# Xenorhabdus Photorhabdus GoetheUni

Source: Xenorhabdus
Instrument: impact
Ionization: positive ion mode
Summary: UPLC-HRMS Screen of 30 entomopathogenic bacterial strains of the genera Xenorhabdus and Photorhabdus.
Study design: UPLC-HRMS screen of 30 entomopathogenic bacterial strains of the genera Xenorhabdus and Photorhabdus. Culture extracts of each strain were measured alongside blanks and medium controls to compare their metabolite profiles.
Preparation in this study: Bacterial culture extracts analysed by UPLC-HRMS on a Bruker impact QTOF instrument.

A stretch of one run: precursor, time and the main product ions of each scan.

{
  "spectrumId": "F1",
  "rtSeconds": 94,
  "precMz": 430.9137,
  "peak_list": [[107.9631,215],[121.0398,219],[121.0972,280],[142.0637,187],[143.1223,177],[143.9631,247],[145.1010,182],[146.9361,173],[149.0212,957],[163.1496,205],[175.1124,247],[185.0786,257],[188.0723,999],[189.0725,205],[190.0722,182],[193.0330,177],[203.1421,177],[210.0525,252],[226.0607,233],[251.1186,210],[253.9552,177],[284.0269,182],[295.0121,191],[298.0298,201],[298.1146,182],[311.1685,266],[313.2081,229],[317.6897,196],[329.1779,266],[341.2482,182],[344.1748,187],[364.3081,205],[365.1918,247],[386.2085,266],[422.7250,205],[429.2813,210]]
}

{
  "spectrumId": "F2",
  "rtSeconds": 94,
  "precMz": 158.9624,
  "peak_list": [[97.9664,70],[98.0599,102],[102.0458,96],[102.9650,64],[103.0514,207],[104.0539,119],[105.0418,66],[109.9646,47],[110.0439,96],[113.0170,72],[113.1070,92],[113.9631,60],[114.9702,141],[115.0522,185],[115.0917,113],[116.0456,170],[116.9753,45],[117.0545,518],[117.0797,30],[123.9651,70],[128.0597,132],[128.9989,30],[129.0558,149],[130.0637,999],[130.0880,32],[131.0657,79],[132.0785,405],[133.0646,57],[134.0733,43],[140.0696,72],[141.0511,104],[143.0681,273],[144.0797,458],[145.0721,62],[146.0819,51],[155.0583,57]]
}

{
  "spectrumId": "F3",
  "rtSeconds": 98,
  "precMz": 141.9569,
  "peak_list": [[95.0606,59],[97.9681,38],[98.9527,136],[100.0723,113],[101.0137,71],[103.0549,57],[108.9500,122],[113.9657,70],[115.0517,999],[115.9776,55],[116.0570,184],[116.0763,39],[117.0545,352],[117.1177,21],[117.9550,23],[118.0622,261],[118.9597,27],[120.0464,50],[121.0618,43],[122.8552,32],[126.9620,63],[127.0527,86],[128.0467,122],[128.9320,73],[128.9617,73],[129.9299,61],[129.9696,41],[136.9499,104],[138.9532,71],[139.0390,77]]
}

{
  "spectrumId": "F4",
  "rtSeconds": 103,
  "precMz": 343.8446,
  "peak_list": [[95.0596,36],[97.9677,38],[102.0530,34],[102.1244,48],[103.0538,36],[110.0692,999],[111.0685,73],[116.0684,66],[129.1001,80],[130.0632,193],[130.0834,35],[130.1038,34],[139.0850,48],[139.1248,65],[141.0623,36],[146.0589,37],[147.0636,38],[147.1108,109],[153.0647,80],[153.1031,38],[155.0814,77],[176.1162,35],[184.1498,36],[186.1027,37],[186.1561,34],[217.1349,83],[240.1275,78],[244.1644,87],[262.1433,40],[266.1610,59],[284.1415,91],[285.1493,39],[288.1489,55],[317.0851,35],[323.1711,43],[341.1848,48]]
}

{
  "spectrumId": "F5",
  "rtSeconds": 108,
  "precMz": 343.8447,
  "peak_list": [[98.0582,64],[102.0517,45],[102.1285,45],[106.0834,40],[110.0691,999],[112.0892,38],[115.0848,70],[120.0794,88],[129.1016,93],[130.0493,41],[130.0652,197],[130.0827,102],[141.1098,47],[147.1133,150],[149.0967,40],[153.0644,152],[155.0858,117],[157.0784,38],[157.1101,41],[181.1323,47],[185.0781,100],[195.0746,47],[201.0366,38],[230.1114,51],[239.1187,56],[240.1301,40],[244.1655,143],[245.1310,42],[247.1367,50],[256.1456,42],[284.1393,383],[285.1440,51],[288.1511,68],[302.0030,40],[313.1811,39],[326.1600,83]]
}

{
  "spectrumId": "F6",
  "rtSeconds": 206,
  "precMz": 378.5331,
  "peak_list": [[102.0535,348],[110.0699,999],[116.0684,366],[120.0790,704],[129.0997,555],[136.0734,651],[156.0758,331],[167.0807,320],[171.1141,366],[181.0954,284],[185.0801,448],[186.1230,373],[195.1148,281],[217.0805,409],[217.1328,444],[233.1276,601],[244.1638,832],[259.0713,341],[261.1208,395],[266.1265,405],[270.8156,313],[315.1521,697],[322.1074,366],[337.0347,402],[341.6797,348],[343.2083,295],[355.1906,384],[358.1977,323],[363.6774,306],[369.8340,334],[370.8542,299],[373.6736,434],[375.7135,320],[375.8751,284],[376.1916,334],[376.9540,544]]
}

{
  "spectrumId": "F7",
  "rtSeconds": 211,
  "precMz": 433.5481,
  "peak_list": [[101.0691,82],[110.0708,99],[129.1024,114],[175.0876,92],[197.0670,124],[199.1082,88],[217.1183,678],[259.1141,80],[262.1217,82],[285.1018,122],[292.1407,87],[296.1599,311],[310.1420,99],[314.1707,509],[315.1747,92],[319.8304,222],[320.1657,166],[324.1391,126],[329.1623,125],[356.1717,133],[361.8460,100],[363.1774,120],[374.1694,141],[388.1679,943],[388.6702,485],[389.1693,213],[406.2100,160],[413.1583,111],[419.7196,123],[427.8804,999],[428.2101,371],[430.2530,116],[430.4667,82],[431.2383,185]]
}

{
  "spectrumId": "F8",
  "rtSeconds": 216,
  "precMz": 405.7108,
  "peak_list": [[101.0690,41],[102.0534,36],[110.0687,191],[115.0850,48],[119.0478,120],[120.0800,126],[129.0640,31],[129.1009,318],[130.0488,96],[130.0635,36],[130.1027,25],[136.0743,999],[137.0777,90],[143.1152,31],[147.0428,121],[147.0748,288],[147.1117,38],[148.0434,28],[175.0844,24],[181.0963,116],[181.1304,29],[195.1107,24],[197.1279,31],[202.0834,24],[226.1197,27],[227.1067,35],[229.1548,29],[231.1483,26],[239.1507,58],[240.1309,58],[244.1293,374],[244.1618,38],[257.1619,35],[258.1548,24],[387.2024,30],[391.1962,47]]
}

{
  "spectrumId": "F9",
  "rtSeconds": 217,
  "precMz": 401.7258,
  "peak_list": [[98.0588,29],[101.0680,55],[101.1050,41],[103.0519,30],[107.0466,25],[110.0694,208],[116.0333,24],[119.0486,73],[120.0803,49],[121.0273,29],[127.0851,31],[129.1006,311],[130.0475,39],[130.0625,52],[131.0678,26],[136.0742,999],[137.0774,59],[147.0424,89],[147.0754,140],[147.1128,25],[156.0750,26],[181.0972,96],[197.1288,33],[217.1169,37],[227.1032,53],[239.1484,59],[240.1330,53],[241.1353,29],[244.1283,338],[244.1636,45],[248.1796,31],[321.1346,31],[369.1919,33],[372.8582,24],[386.2134,26],[391.1949,46]]
}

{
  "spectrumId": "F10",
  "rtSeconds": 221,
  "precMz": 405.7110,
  "peak_list": [[102.0525,61],[110.0703,214],[113.1064,46],[116.0697,45],[119.0495,62],[120.0790,125],[129.1006,155],[130.0467,65],[130.0636,118],[136.0748,999],[137.0760,118],[147.0426,85],[147.0758,89],[181.0958,132],[217.1169,44],[229.1582,51],[233.1285,45],[244.1291,333],[245.1306,42],[246.1337,45],[266.1273,60],[268.1143,43],[292.1287,75],[294.1647,48],[333.9294,40],[341.2098,39],[363.1744,72],[387.2036,48],[388.1938,64],[388.6807,60],[394.1802,50],[397.2000,164],[397.6958,41],[402.2278,42],[403.2001,60],[405.7101,306]]
}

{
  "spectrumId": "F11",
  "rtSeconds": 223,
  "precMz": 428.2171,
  "peak_list": [[101.0693,55],[104.0505,45],[110.0690,32],[120.0640,24],[183.1483,60],[199.1073,54],[217.1180,292],[218.1220,26],[266.1228,28],[269.1062,102],[296.1604,98],[302.1450,49],[314.1705,246],[314.8323,54],[315.1704,33],[316.1421,50],[323.8280,57],[324.1630,24],[324.6557,41],[328.6890,66],[329.1922,24],[356.1803,123],[356.8475,24],[363.1756,25],[366.1742,72],[380.1717,457],[380.6736,186],[381.1716,80],[397.1645,50],[406.8777,25],[416.8718,31],[419.7196,25],[422.2135,999],[422.8815,271],[423.2158,95],[428.2170,129]]
}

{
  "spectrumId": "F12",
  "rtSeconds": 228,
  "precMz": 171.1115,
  "peak_list": [[103.0525,135],[115.0529,83],[117.0559,25],[128.0478,28],[130.0637,999],[131.0667,41],[168.0685,26],[169.0759,114]]
}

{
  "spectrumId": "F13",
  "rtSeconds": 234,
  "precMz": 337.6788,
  "peak_list": [[101.0688,37],[110.0691,40],[115.0848,49],[116.0689,27],[129.1008,26],[130.0481,173],[136.0740,85],[143.1163,796],[144.1196,56],[147.0750,288],[166.0954,22],[171.1128,195],[226.1181,26],[227.1020,127],[233.1276,226],[234.1322,22],[244.1286,999],[244.1618,28],[245.1320,133],[261.1225,147],[262.1277,25],[268.1645,35]]
}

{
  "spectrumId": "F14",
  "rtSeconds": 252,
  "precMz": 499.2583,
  "peak_list": [[110.0690,79],[116.0674,54],[120.0806,85],[129.1012,131],[136.0739,45],[147.0742,65],[169.1335,49],[185.1648,62],[199.1059,64],[211.1438,182],[217.1175,418],[218.1207,69],[244.1292,236],[244.1654,50],[245.1284,64],[272.1370,85],[296.1604,124],[310.1672,110],[314.1711,999],[315.1736,97],[328.6787,183],[329.1785,67],[342.6743,54],[346.1471,57],[363.1750,97],[390.7550,114],[391.2046,96],[391.7078,44],[394.2184,48],[441.2583,47],[446.2120,67],[474.2098,306],[475.2110,119],[490.2519,187],[496.7669,57],[497.2612,57]]
}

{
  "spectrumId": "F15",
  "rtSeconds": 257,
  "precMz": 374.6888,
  "peak_list": [[101.1055,29],[102.0531,89],[104.0509,108],[120.0789,55],[122.0586,30],[129.1006,117],[130.0848,56],[140.0690,35],[147.1116,198],[167.0813,790],[168.0838,52],[185.0916,373],[186.0950,35],[215.0844,114],[217.1329,233],[218.1361,24],[226.1546,115],[233.0950,344],[234.0984,44],[243.0793,52],[244.1651,999],[245.1290,111],[245.1490,160],[245.1662,112],[261.0901,50],[340.1329,49]]
}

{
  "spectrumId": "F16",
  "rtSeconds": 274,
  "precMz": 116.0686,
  "peak_list": [[95.0466,87],[98.9531,130],[102.0462,226],[103.0521,999],[105.0376,118]]
}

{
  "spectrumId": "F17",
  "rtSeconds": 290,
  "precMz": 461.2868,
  "peak_list": [[98.0825,63],[99.0898,586],[100.0738,170],[110.0694,240],[120.0795,81],[124.0847,56],[128.1057,271],[129.1015,87],[136.0752,59],[141.1123,127],[142.0957,167],[156.1012,114],[169.1334,178],[183.1488,63],[195.1499,128],[197.1287,199],[212.1750,140],[223.1544,95],[237.1714,67],[244.1297,52],[251.1500,135],[255.1808,71],[263.1382,333],[264.1414,53],[269.1850,77],[360.1913,343],[361.1950,109],[367.2689,234],[368.2747,55],[409.2918,601],[410.2936,162],[427.3017,999],[428.3045,320],[441.3160,58],[459.2636,81],[459.3291,267]]
}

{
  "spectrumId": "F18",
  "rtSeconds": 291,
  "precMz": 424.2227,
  "peak_list": [[98.0822,23],[99.0898,376],[100.0738,77],[128.1050,61],[129.1026,21],[141.1118,68],[142.0963,121],[156.1014,54],[167.1540,24],[195.1484,56],[212.1752,117],[237.1707,81],[244.1294,20],[255.1816,46],[269.1859,90],[367.2699,368],[368.2727,67],[409.2913,999],[410.2944,212]]
}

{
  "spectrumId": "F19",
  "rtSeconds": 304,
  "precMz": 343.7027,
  "peak_list": [[112.0855,139],[120.0795,92],[127.0852,46],[140.0804,27],[142.0965,287],[154.0962,31],[155.0805,78],[156.0937,115],[157.1079,89],[169.1082,142],[183.1492,50],[186.1348,75],[197.1030,148],[214.1295,525],[215.1321,42],[216.1334,30],[217.1334,58],[229.1543,999],[230.1578,108],[278.1566,40],[294.1564,23],[310.1987,28],[311.1825,119],[312.1846,22]]
}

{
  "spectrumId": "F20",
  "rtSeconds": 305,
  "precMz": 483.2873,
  "peak_list": [[183.1491,77],[211.1437,125],[215.1387,999],[216.1415,98],[308.1969,48],[316.1869,80],[316.6917,25],[367.2161,26],[376.2216,32],[409.2436,28],[415.7424,22],[417.7393,65],[418.2409,29],[421.2806,25],[424.7478,25],[474.2823,90],[474.7821,52],[483.2886,48]]
}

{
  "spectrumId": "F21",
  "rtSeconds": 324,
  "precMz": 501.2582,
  "peak_list": [[116.0692,136],[120.0790,28],[133.0592,36],[136.0740,42],[155.0803,28],[173.1282,21],[183.1487,31],[213.0867,95],[230.1131,999],[231.1163,90],[233.1279,26],[245.1284,21],[252.1344,28],[261.1229,48],[337.2229,76],[365.2180,67],[408.1922,25],[501.2585,34]]
}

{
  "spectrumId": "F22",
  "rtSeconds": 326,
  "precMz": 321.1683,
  "peak_list": [[116.0685,999],[120.0783,439],[126.0522,122],[130.0662,127],[132.0785,374],[137.0707,100],[146.0580,91],[155.0808,109],[159.0917,121],[170.0625,102],[180.1130,172],[180.1759,176],[183.1507,133],[187.1151,96],[191.1544,138],[192.1196,93],[195.0771,90],[201.1382,100],[204.1019,112],[208.1448,121],[220.1097,233],[225.1763,119],[229.1340,119],[229.1609,93],[233.1315,100],[257.1087,114],[258.2184,169],[263.1443,105],[277.1348,109],[278.1365,90],[282.1917,300],[304.1998,91],[317.2842,114],[318.1264,133],[318.2746,100],[319.2719,612]]
}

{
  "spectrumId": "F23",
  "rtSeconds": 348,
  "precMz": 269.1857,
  "peak_list": [[95.0831,70],[98.0193,126],[98.0569,170],[98.0824,79],[104.0514,589],[107.0479,999],[108.0521,96],[110.0938,89],[112.0861,91],[122.0680,76],[128.1041,280],[133.0304,328],[143.0555,101],[144.0770,79],[147.0783,99],[150.0561,152],[151.0855,86],[152.9721,79],[153.1264,76],[166.0360,89],[166.0557,101],[169.0775,107],[174.0930,79],[175.0916,83],[180.1384,182],[183.0537,76],[183.1127,104],[184.0682,88],[185.0704,76],[196.9847,71],[208.1358,114],[211.1057,110],[221.0977,164],[226.1442,131],[254.1401,71],[254.1980,78]]
}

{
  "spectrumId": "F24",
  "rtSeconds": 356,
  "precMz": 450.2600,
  "peak_list": [[110.0684,107],[116.0690,260],[119.0468,63],[120.0794,115],[127.0849,113],[128.1055,66],[129.1009,53],[136.0743,999],[137.0779,320],[138.0802,74],[142.1211,56],[155.0817,171],[156.0833,100],[183.1486,98],[215.1385,134],[217.1331,277],[218.1364,163],[219.1369,80],[226.1167,62],[229.1547,526],[230.1572,260],[231.1568,85],[233.1274,76],[235.1445,304],[236.1463,160],[245.1281,165],[246.1311,104],[263.1395,113],[279.1707,108],[286.1753,135],[287.1773,69],[383.2267,138],[384.2343,110],[385.2403,73],[399.1999,67],[400.2029,75]]
}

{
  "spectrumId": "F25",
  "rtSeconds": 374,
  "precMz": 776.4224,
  "peak_list": [[116.0689,98],[211.1438,88],[213.1224,130],[215.1388,325],[229.1549,206],[230.1124,373],[230.1590,82],[244.1288,217],[245.1127,999],[246.1150,101],[296.1989,104],[314.1687,73],[315.1707,80],[320.1895,91],[326.2066,736],[327.2113,170],[331.1603,110],[339.1680,87],[360.1931,80],[365.2193,88],[409.2894,112],[441.3037,171],[455.2618,72],[530.2944,90],[583.3205,130],[584.3243,98],[610.3445,72],[626.3491,81],[664.4401,77],[725.4203,326],[726.4193,173],[727.4233,82],[772.4363,87],[773.4272,76],[774.4183,254],[776.4213,91]]
}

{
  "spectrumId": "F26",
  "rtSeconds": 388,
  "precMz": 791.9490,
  "peak_list": [[120.0784,609],[126.0547,173],[183.1481,275],[195.1114,221],[197.1276,229],[211.1445,587],[215.1382,374],[217.1328,251],[226.1158,300],[227.1066,221],[229.1547,909],[230.1141,408],[234.1078,173],[239.1755,257],[244.1281,999],[244.1664,223],[245.1139,671],[263.1376,199],[283.1074,280],[325.1901,237],[326.2075,444],[327.2073,199],[331.1624,211],[341.1843,249],[344.1795,233],[360.1917,476],[380.1585,175],[383.2306,412],[409.2923,211],[440.2488,458],[551.2495,292],[583.3282,185],[692.8876,404],[693.3854,312],[788.4547,193],[789.4520,280]]
}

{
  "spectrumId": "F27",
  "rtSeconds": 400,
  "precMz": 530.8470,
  "peak_list": [[99.0895,44],[116.0696,143],[120.0797,48],[131.1157,28],[133.0834,35],[147.0753,140],[151.0873,25],[199.1427,30],[200.1345,30],[212.1344,26],[215.1390,52],[221.1302,37],[227.1021,50],[229.1552,145],[230.1155,35],[241.1895,26],[244.1287,999],[245.1169,194],[246.1135,42],[254.1972,32],[337.2113,71],[342.1781,27],[344.1789,24],[367.2702,136],[376.2245,31],[406.2586,24],[409.2919,450],[410.2955,124],[427.2187,23],[427.2698,33],[440.2483,65],[455.2634,36],[456.2709,24],[472.2960,24],[528.2530,28],[530.8494,164]]
}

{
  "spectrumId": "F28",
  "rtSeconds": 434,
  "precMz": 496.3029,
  "peak_list": [[107.0575,49],[109.0846,40],[110.0676,89],[110.0933,40],[116.0691,999],[117.0747,45],[128.1052,101],[129.1023,61],[130.0619,73],[148.0752,65],[156.1010,70],[158.0949,44],[181.0943,41],[190.0542,48],[192.1749,42],[206.1926,86],[215.1406,68],[217.1325,40],[220.2039,54],[229.1548,102],[240.1115,55],[253.2294,49],[264.1824,56],[269.0765,41],[330.1844,42],[354.2011,46],[370.2291,42],[370.7157,46],[376.1911,41],[380.1852,45],[381.1954,46],[398.2177,59],[407.2255,44],[426.7625,49],[462.3269,41],[493.2296,49]]
}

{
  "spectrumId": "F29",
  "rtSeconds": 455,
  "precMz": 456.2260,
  "peak_list": [[116.0688,125],[119.0476,103],[129.1013,94],[130.0635,249],[132.0793,222],[133.0835,76],[136.0746,999],[137.0826,63],[142.0649,92],[144.0456,51],[147.0768,53],[156.0804,104],[159.0921,843],[170.0574,98],[187.0849,148],[191.0772,66],[195.0900,64],[213.1581,49],[220.2056,55],[247.1436,47],[248.1052,81],[250.1205,98],[253.1336,55],[260.1049,165],[270.1589,82],[277.1280,81],[305.1267,140],[322.1553,367],[323.1593,148],[324.1619,53],[327.1333,75],[350.1479,259],[368.1828,65],[383.2158,57],[399.2348,66],[454.2622,77]]
}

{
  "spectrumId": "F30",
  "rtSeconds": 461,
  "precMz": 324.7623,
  "peak_list": [[98.0936,36],[128.1057,999],[129.1085,97],[134.0942,56],[136.1109,51],[137.1068,31],[156.1007,180],[161.1060,54],[162.1283,174],[173.1544,36],[177.1383,34],[179.1545,188],[204.1495,378],[205.1517,39],[212.1739,32],[220.2068,54],[221.1759,458],[222.1777,67],[224.1739,47],[238.2027,385],[239.2053,71],[246.0282,38],[254.1963,735],[255.1991,39],[260.2372,35],[269.1868,42],[285.2809,43],[286.2522,135],[294.7516,42],[302.2599,30],[303.2804,71],[304.2805,30],[315.7568,479],[316.2574,189],[316.7578,47],[324.7617,667]]
}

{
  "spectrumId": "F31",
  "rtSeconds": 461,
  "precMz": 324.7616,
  "peak_list": [[98.0939,41],[110.0947,31],[124.0865,27],[128.1056,967],[129.1082,90],[136.1099,42],[138.1089,41],[156.1008,259],[157.1048,38],[161.1070,39],[162.1278,181],[163.1313,33],[173.1529,34],[179.1538,160],[180.1606,35],[204.1493,323],[205.1545,36],[212.1758,43],[220.2056,29],[221.1756,486],[222.1774,66],[233.1890,32],[238.2025,391],[239.2056,72],[254.1964,728],[255.2014,31],[285.2812,38],[286.2530,97],[292.2398,30],[294.7494,58],[303.2805,108],[304.2865,31],[315.7567,683],[316.2581,247],[316.7599,38],[324.7617,999]]
}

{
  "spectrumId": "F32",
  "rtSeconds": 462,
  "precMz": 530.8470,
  "peak_list": [[116.0691,26],[133.0841,51],[147.0759,120],[177.1115,24],[227.1038,45],[244.1290,999],[245.1325,100],[311.2259,38],[311.7254,21],[367.2697,103],[368.2723,27],[409.2910,411],[410.2938,91],[440.2514,26],[457.8180,20],[530.8455,88]]
}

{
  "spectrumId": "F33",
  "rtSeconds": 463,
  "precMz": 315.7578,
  "peak_list": [[98.0937,369],[103.0730,141],[105.0665,175],[112.0849,138],[120.0795,199],[128.1057,999],[128.1389,126],[134.0942,153],[137.1143,133],[138.0989,145],[148.1107,177],[150.0917,155],[165.9826,131],[173.1533,453],[174.1534,148],[185.0790,228],[195.1507,216],[196.0497,153],[200.1059,182],[200.1448,172],[218.1916,369],[220.2057,267],[234.2194,458],[235.2246,286],[246.2652,141],[254.1997,133],[256.2156,138],[258.2214,145],[260.2359,199],[261.2327,228],[286.2515,293],[287.2554,145],[295.1279,153],[303.2786,155],[304.2817,209],[315.7559,298]]
}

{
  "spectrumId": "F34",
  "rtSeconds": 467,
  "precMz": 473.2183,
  "peak_list": [[119.0472,28],[129.1012,72],[130.0631,55],[132.0795,63],[136.0744,999],[137.0775,78],[159.0914,518],[160.0948,54],[170.0598,57],[187.0868,71],[247.1436,79],[248.1069,31],[248.1482,20],[270.1586,33],[286.1554,21],[299.1387,25],[305.1258,36],[322.1549,180],[323.1571,36],[328.1421,26],[336.1537,46],[350.1492,274],[351.1524,60],[377.6890,62],[378.1901,35],[391.6851,34],[392.1931,26],[410.2089,30],[415.2137,31],[433.2233,65],[459.2210,27],[468.1912,25],[473.2186,37]]
}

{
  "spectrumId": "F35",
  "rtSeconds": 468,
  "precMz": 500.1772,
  "peak_list": [[102.0648,30],[107.0483,23],[116.0688,23],[129.0891,18],[130.0634,579],[131.0659,72],[132.0796,16],[136.0729,22],[159.0917,17],[168.1072,12],[170.0597,26],[177.1118,28],[222.2222,18],[230.1141,12],[302.1452,14],[354.1109,12],[428.6553,17],[435.1479,12],[435.6514,20],[436.1506,18],[491.1708,20],[491.6681,13],[492.1790,19],[497.3023,15],[500.1791,999]]
}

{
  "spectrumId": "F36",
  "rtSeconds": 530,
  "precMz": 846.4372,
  "peak_list": [[119.0839,693],[120.0874,60],[129.0532,31],[135.0791,217],[136.0824,21],[147.0641,35],[281.1378,134],[282.1411,21],[415.2107,602],[416.2144,155],[417.2177,27],[432.2380,35],[437.1928,999],[438.1967,99]]
}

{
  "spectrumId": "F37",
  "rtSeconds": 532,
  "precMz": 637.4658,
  "peak_list": [[101.0581,99],[102.0657,383],[103.0728,205],[109.0735,301],[124.0794,360],[129.0897,163],[131.0693,96],[131.0870,223],[133.0850,896],[136.0741,150],[138.0947,89],[146.0934,231],[147.1009,250],[153.1008,176],[168.1073,96],[173.0987,106],[173.1153,109],[175.1137,85],[177.1120,370],[191.1282,119],[220.2059,106],[234.2209,168],[245.2135,266],[246.2210,178],[262.2401,288],[263.2444,165],[269.1874,115],[326.2480,279],[352.2624,999],[353.2666,274],[369.2870,288],[370.2923,83],[437.1945,77],[530.4199,78],[531.4236,98],[637.4671,872]]
}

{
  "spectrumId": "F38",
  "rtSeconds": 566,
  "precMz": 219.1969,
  "peak_list": [[96.0784,160],[106.0633,568],[107.0714,407],[110.0955,145],[114.0787,244],[118.0633,999],[119.0716,358],[120.0798,294],[121.0860,263],[122.0956,160],[127.0841,145],[128.0942,212],[130.0641,556],[131.0753,149],[132.0797,328],[142.1108,216],[143.0717,142],[144.0783,358],[146.0943,170],[154.0629,142],[156.0789,477],[157.0893,200],[163.1351,287],[168.0803,188],[170.0955,158],[170.1435,261],[171.0907,170],[172.1113,270],[174.1271,219],[178.1586,205],[188.1416,180],[200.1430,161],[204.1715,160],[210.1283,188],[212.1474,177],[213.1389,180]]
}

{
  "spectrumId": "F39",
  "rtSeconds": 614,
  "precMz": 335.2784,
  "peak_list": [[96.0787,234],[107.0567,187],[115.9648,245],[120.0816,203],[121.0614,213],[122.0989,224],[133.0856,999],[136.1076,187],[140.8688,245],[142.9371,255],[147.1094,203],[149.0583,198],[151.0534,234],[151.0949,187],[156.9711,203],[165.1477,213],[168.8676,323],[181.0257,193],[182.8815,203],[185.0813,187],[208.8827,193],[209.2108,343],[216.9878,208],[217.1638,307],[218.1852,239],[219.0697,198],[220.2058,203],[222.2225,349],[232.0832,265],[244.2027,208],[259.0116,213],[265.1102,198],[284.2936,432],[296.7995,193],[323.2411,208],[332.3177,286]]
}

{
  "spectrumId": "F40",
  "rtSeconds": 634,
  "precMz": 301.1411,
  "peak_list": [[95.0830,408],[96.9363,260],[96.9583,230],[99.0429,325],[105.0674,443],[111.1156,236],[115.9598,236],[127.1098,254],[139.0191,254],[140.0673,219],[144.9441,230],[146.0945,390],[148.9772,230],[156.9986,272],[163.1316,266],[172.8730,254],[185.1199,254],[188.0464,313],[203.1617,260],[205.0330,325],[206.1889,219],[207.1967,242],[211.8970,284],[220.0886,272],[221.2161,514],[231.1476,266],[237.8707,242],[245.0774,260],[245.1048,331],[253.8862,396],[257.2394,219],[266.1767,236],[272.2325,384],[283.2806,337],[285.2451,278],[301.1367,999]]
}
